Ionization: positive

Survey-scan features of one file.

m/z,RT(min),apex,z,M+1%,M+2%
605.901,17.62,2.0e1,-,-,-
486.508,17.62,1.5e1,-,-,-
600.556,17.63,5.2e1,-,-,-
651.665,17.63,4.9e1,-,-,-
703.679,17.63,3.5e1,-,-,-
705.714,17.63,2.8e1,-,-,-
543.467,17.63,2.4e1,-,-,-
509.483,17.63,2.4e1,-,-,-
870.770,17.63,1.5e1,-,-,-
365.899,17.63,1.4e1,-,-,-
682.662,17.64,6.2e1,-,-,-
588.545,17.64,5.7e1,-,-,-
700.661,17.64,5.4e1,-,-,-
714.669,17.64,4.9e1,-,-,-
430.925,17.64,3.9e1,-,-,-
759.711,17.64,2.8e1,-,-,-
566.898,17.64,2.4e1,-,-,-
750.527,17.65,6.0e1,1,76,-
129.990,17.65,4.5e1,-,-,-
539.527,17.65,4.3e1,-,-,-
740.687,17.65,4.0e1,-,-,-
514.534,17.65,1.7e1,-,-,-
643.591,17.66,5.4e1,-,-,-
520.494,17.66,3.7e1,-,-,-
197.977,17.66,1.3e1,-,-,-
724.708,17.67,5.5e1,-,-,-
640.589,17.67,4.5e1,-,-,-
639.656,17.67,4.4e1,-,-,-
584.612,17.67,4.3e1,-,-,-
571.501,17.67,3.8e1,-,-,-
541.569,17.67,2.4e1,-,-,-
380.341,17.67,2.0e1,-,-,-
513.424,17.67,1.7e1,-,-,-
574.530,17.67,5.6e1,-,-,-
567.559,17.67,5.5e1,-,-,-
508.491,17.67,5.1e1,-,-,-
587.523,17.67,5.1e1,-,-,-
698.651,17.67,4.4e1,-,-,-
557.488,17.67,2.5e1,-,-,-
468.437,17.67,2.1e1,-,-,-
366.326,17.67,1.7e1,-,-,-
716.695,17.68,5.3e1,-,-,-
535.509,17.68,3.9e1,-,-,-
129.992,17.68,3.7e1,-,-,-
742.732,17.68,3.4e1,-,-,-
406.335,17.68,3.1e1,-,-,-
555.588,17.68,3.0e1,-,-,-
634.877,17.68,2.0e1,-,-,-
672.639,17.69,6.2e1,-,-,-
642.590,17.69,6.0e1,-,-,-
718.715,17.69,5.4e1,-,-,-
522.498,17.69,5.2e1,-,-,-
549.514,17.69,5.2e1,-,-,-
561.513,17.69,4.7e1,-,-,-
625.661,17.69,3.4e1,-,-,-
217.108,17.69,2.5e1,-,-,-
341.264,17.69,1.7e1,-,-,-
615.557,17.70,6.0e1,-,-,-
677.674,17.70,5.5e1,-,-,-
685.629,17.70,5.3e1,-,-,-
687.643,17.70,5.2e1,-,-,-
525.518,17.70,3.8e1,-,-,-
530.469,17.70,2.8e1,-,-,-
492.458,17.70,2.5e1,-,-,-
675.661,17.71,4.9e1,-,-,-
494.468,17.71,3.5e1,-,-,-
655.607,17.72,5.3e1,-,-,-
510.504,17.72,4.7e1,-,-,-
559.503,17.72,4.3e1,-,-,-
543.467,17.72,2.5e1,-,-,-
739.706,17.72,1.7e1,-,-,-
508.485,17.72,4.4e1,-,-,-
709.660,17.72,4.1e1,-,-,-
512.509,17.72,3.8e1,-,-,-
507.466,17.72,3.4e1,-,-,-
273.171,17.72,2.5e1,-,-,-
802.763,17.72,2.0e1,-,-,-
261.140,17.72,1.4e1,-,-,-
384.349,17.72,1.2e1,-,-,-
601.552,17.73,6.0e1,-,-,-
524.525,17.73,4.4e1,-,-,-
495.462,17.73,2.7e1,-,-,-
401.299,17.73,2.6e1,-,-,-
600.546,17.74,5.8e1,-,-,-
524.517,17.74,5.8e1,-,-,-
546.505,17.74,4.9e1,-,-,-
556.583,17.74,4.1e1,-,-,-
505.454,17.74,3.0e1,-,-,-
479.439,17.74,2.4e1,-,-,-
484.487,17.74,2.4e1,-,-,-
371.272,17.74,2.3e1,-,-,-
477.422,17.74,2.1e1,-,-,-
393.315,17.74,1.6e1,-,-,-
551.528,17.75,5.6e1,-,-,-
599.528,17.75,5.6e1,-,-,-
665.665,17.75,5.3e1,-,-,-
572.512,17.75,5.3e1,-,-,-
625.632,17.75,5.0e1,-,-,-
521.475,17.75,3.9e1,-,-,-
713.648,17.75,3.8e1,-,-,-
708.523,17.75,3.3e1,-,-,-
556.457,17.75,2.2e1,-,-,-
527.551,17.75,2.1e1,-,-,-
700.655,17.76,5.4e1,-,-,-
714.682,17.76,4.9e1,-,-,-
629.579,17.76,4.8e1,-,-,-
545.485,17.76,3.8e1,-,-,-
597.508,17.76,3.3e1,-,-,-
528.423,17.76,3.1e1,-,-,-
498.503,17.76,2.7e1,-,-,-
391.278,17.76,1.6e1,-,-,-
541.436,17.76,1.4e1,-,-,-
526.536,17.77,5.5e1,-,-,-
522.506,17.77,5.2e1,-,-,-
627.568,17.77,4.7e1,-,-,-
689.668,17.77,4.2e1,-,-,-
695.630,17.77,3.6e1,-,-,-
385.297,17.77,3.5e1,-,-,-
518.461,17.77,3.2e1,-,-,-
570.606,17.77,2.9e1,-,-,-
493.454,17.77,2.3e1,-,-,-
709.496,17.77,1.6e1,-,-,-
407.337,17.77,1.6e1,-,-,-
785.673,17.77,1.6e1,-,-,-
304.976,17.77,1.5e1,-,-,-
502.448,17.77,1.3e1,-,-,-
536.513,17.78,6.1e1,-,-,-
657.604,17.78,5.7e1,-,-,-
675.643,17.78,5.2e1,-,-,-
535.500,17.78,4.8e1,-,-,-
697.626,17.78,3.6e1,-,-,-
558.496,17.78,3.4e1,-,-,-
496.490,17.78,3.3e1,-,-,-
504.444,17.78,2.4e1,-,-,-
801.678,17.78,1.5e1,-,-,-
643.591,17.78,5.3e1,-,-,-
688.667,17.78,5.2e1,-,-,-
485.386,17.78,2.1e1,-,-,-
486.829,17.79,6.0e1,-,-,-
585.514,17.79,4.8e1,-,-,-
673.642,17.80,5.7e1,-,-,-
763.561,17.81,3.5e1,-,-,-
492.814,17.82,4.6e1,-,-,-
592.654,17.83,3.4e1,-,-,-
280.925,17.83,1.3e1,-,-,-
259.886,17.84,5.5e1,-,-,-
475.719,17.84,2.4e1,-,-,-
575.665,17.85,1.0e1,-,-,-
458.748,17.86,3.5e1,-,-,-
125.965,17.86,2.7e1,-,-,-
413.745,17.87,2.4e1,-,-,-
244.882,17.87,1.3e1,-,-,-
253.906,17.88,5.7e1,-,-,-
688.587,17.88,1.1e1,-,-,-
353.837,17.89,4.6e1,-,-,-
525.699,17.89,2.3e1,-,-,-
139.470,17.89,2.0e1,-,-,-
511.692,17.89,1.4e1,-,-,-
477.712,17.89,9.1e0,-,-,-
253.910,17.89,5.2e1,-,-,-
211.897,17.89,1.4e1,-,-,-
427.760,17.89,1.3e1,-,-,-
425.772,17.90,5.6e1,-,-,-
274.865,17.90,5.5e1,-,-,-
370.843,17.90,4.9e1,-,-,-
174.958,17.90,3.8e1,-,-,-
133.926,17.90,3.1e1,-,-,-
203.973,17.90,1.7e1,-,-,-
371.838,17.90,1.6e1,-,-,-
296.860,17.90,1.2e1,-,-,-
163.994,17.91,2.6e1,-,-,-
127.967,17.91,2.2e1,-,-,-
169.979,17.92,5.8e1,-,-,-
149.956,17.92,4.8e1,-,-,-
184.983,17.92,4.0e1,-,-,-
223.992,17.92,3.0e1,-,-,-
498.713,17.92,8.1e0,-,-,-
112.960,17.94,6.0e1,-,-,-
304.894,17.94,5.4e1,-,-,-
143.963,17.94,4.4e1,-,-,-
217.864,17.94,1.7e1,-,-,-
130.008,17.94,1.0e1,-,-,-
126.966,17.94,3.0e1,-,-,-
125.474,17.94,1.1e1,-,-,-
261.887,17.94,1.1e1,-,-,-
260.884,17.95,3.1e1,-,-,-
247.944,17.95,1.4e1,-,-,-
461.729,17.95,1.1e1,-,-,-
346.796,17.95,9.1e0,-,-,-
109.524,17.95,8.1e0,-,-,-
156.968,17.96,4.7e1,-,-,-
110.522,17.96,3.8e1,-,-,-
185.986,17.96,2.1e1,-,-,-
479.717,17.96,1.1e1,-,-,-
570.717,17.96,1.1e1,-,-,-
374.796,17.96,9.1e0,-,-,-
581.658,17.96,7.1e0,-,-,-
201.007,17.97,4.6e1,-,-,-
512.822,17.97,4.3e1,-,-,-
494.821,17.97,3.0e1,-,-,-
